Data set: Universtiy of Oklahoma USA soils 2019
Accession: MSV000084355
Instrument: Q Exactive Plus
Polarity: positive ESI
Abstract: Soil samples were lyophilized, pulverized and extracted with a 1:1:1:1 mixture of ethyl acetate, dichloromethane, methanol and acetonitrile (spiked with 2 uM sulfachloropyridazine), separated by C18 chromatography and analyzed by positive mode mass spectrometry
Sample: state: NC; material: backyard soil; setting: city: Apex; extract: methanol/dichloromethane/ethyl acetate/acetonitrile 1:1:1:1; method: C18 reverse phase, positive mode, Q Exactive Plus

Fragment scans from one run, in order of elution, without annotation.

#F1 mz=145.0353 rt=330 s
60.9871 4
62.9297 3
78.9975 6
84.9601 2
97.0079 11
99.0035 2
103.9556 1
104.0088 3
120.0236 2
121.9663 8
122.0193 100
140.0292 2
145.0351 16

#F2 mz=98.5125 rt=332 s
56.9655 100
70.0658 1

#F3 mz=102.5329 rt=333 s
56.9655 100
58.9614 1
58.9787 1
70.0131 11
79.0184 46
88.0235 18

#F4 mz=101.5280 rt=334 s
56.9654 100
59.0610 3
61.0078 1
70.0131 16
79.0183 50
88.0235 17
97.9916 1

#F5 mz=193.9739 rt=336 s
56.9655 1
58.0658 27
91.0545 1
107.0494 19
135.0440 100
170.9575 2
176.0707 3

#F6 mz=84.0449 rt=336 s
56.0502 23
84.0448 100

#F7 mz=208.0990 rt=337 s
56.9654 2
57.0706 2
84.9601 100
102.9705 16
120.9809 4
125.9862 16
143.9967 23
162.0073 2
167.0127 7
174.9848 3
184.9691 6

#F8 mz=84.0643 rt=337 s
56.0502 100
60.0009 3
62.0692 3
67.0547 3

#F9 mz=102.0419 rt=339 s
56.9655 100
70.0131 12
71.0559 2
79.0184 47
88.0235 23

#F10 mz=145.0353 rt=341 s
60.9870 3
62.9297 4
78.9975 6
84.9600 2
97.0079 12
99.0035 1
103.9560 1
104.0088 4
120.0234 2
121.9662 11
122.0193 100
140.0296 3
145.0351 18

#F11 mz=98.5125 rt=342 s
56.9655 100
70.0658 3

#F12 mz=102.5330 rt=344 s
56.9655 100
70.0131 11
79.0183 45
88.0235 18
93.9385 1

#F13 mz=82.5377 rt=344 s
55.0549 55
69.9672 84
69.9714 100

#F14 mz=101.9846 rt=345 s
56.9655 100
70.0131 11
79.0184 53
88.0235 23

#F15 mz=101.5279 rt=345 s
56.9655 100
59.0610 3
61.0078 1
70.0131 16
79.0183 48
88.0235 16
97.9916 1

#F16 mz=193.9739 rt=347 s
58.0658 24
59.0737 1
107.0494 20
135.0440 100
152.9472 2
170.9577 2
176.0704 2

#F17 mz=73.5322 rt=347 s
56.0502 100
57.0343 27
61.5758 12
71.2944 23
71.2980 17

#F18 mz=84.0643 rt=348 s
56.0502 100
67.0548 4
77.0324 3

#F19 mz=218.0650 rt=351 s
53.0393 3
56.9655 16
95.0495 10
105.0337 100
106.0369 4
119.0018 1
160.9912 2
163.0278 2
179.0014 7
197.0120 36
215.0224 10

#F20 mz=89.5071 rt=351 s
61.0290 7
70.0657 5
72.0451 20
72.0813 100

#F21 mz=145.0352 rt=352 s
60.9871 4
62.9297 5
78.9975 6
84.9600 2
97.0079 13
99.0037 2
103.9557 2
104.0088 4
120.0240 2
121.9662 14
122.0193 100
140.0300 2
145.0351 20

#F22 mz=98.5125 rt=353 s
56.9655 100
57.0455 1
70.0658 2

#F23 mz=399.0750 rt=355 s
53.0392 1
56.9655 21
84.9602 9
95.0493 4
105.0338 69
149.0596 59
160.9903 3
179.0011 18
184.0042 2
197.0120 81
202.0179 4
215.0225 22
220.0275 14
238.0382 2
243.0443 1
251.0231 1
267.0540 12
285.0633 3
290.0697 3
371.0797 19
389.0886 2
399.0744 100

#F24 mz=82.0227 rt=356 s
56.9655 100
69.9511 44
79.0184 6

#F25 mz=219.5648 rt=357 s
53.0393 5
56.9655 16
77.0392 2
84.9601 3
95.0495 11
100.9916 2
105.0338 100
106.0372 5
119.0018 3
163.0277 5
172.9524 3
179.0014 7
197.0121 29
198.0156 2
208.0568 2
215.0225 9

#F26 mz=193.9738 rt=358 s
56.9654 2
58.0658 25
107.0493 19
135.0440 100
152.9466 2
170.9577 3
176.0703 3

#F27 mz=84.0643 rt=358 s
56.0502 100
67.0546 4

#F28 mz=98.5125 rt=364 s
56.0500 1
56.9655 100
57.0454 3
70.0657 4

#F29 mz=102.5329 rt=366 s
54.9795 2
56.9655 100
70.0130 11
78.9329 1
79.0184 38
88.0235 22

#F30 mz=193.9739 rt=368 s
56.9655 1
58.0658 27
107.0493 19
135.0440 100
152.9468 3
170.9578 3
176.0706 1
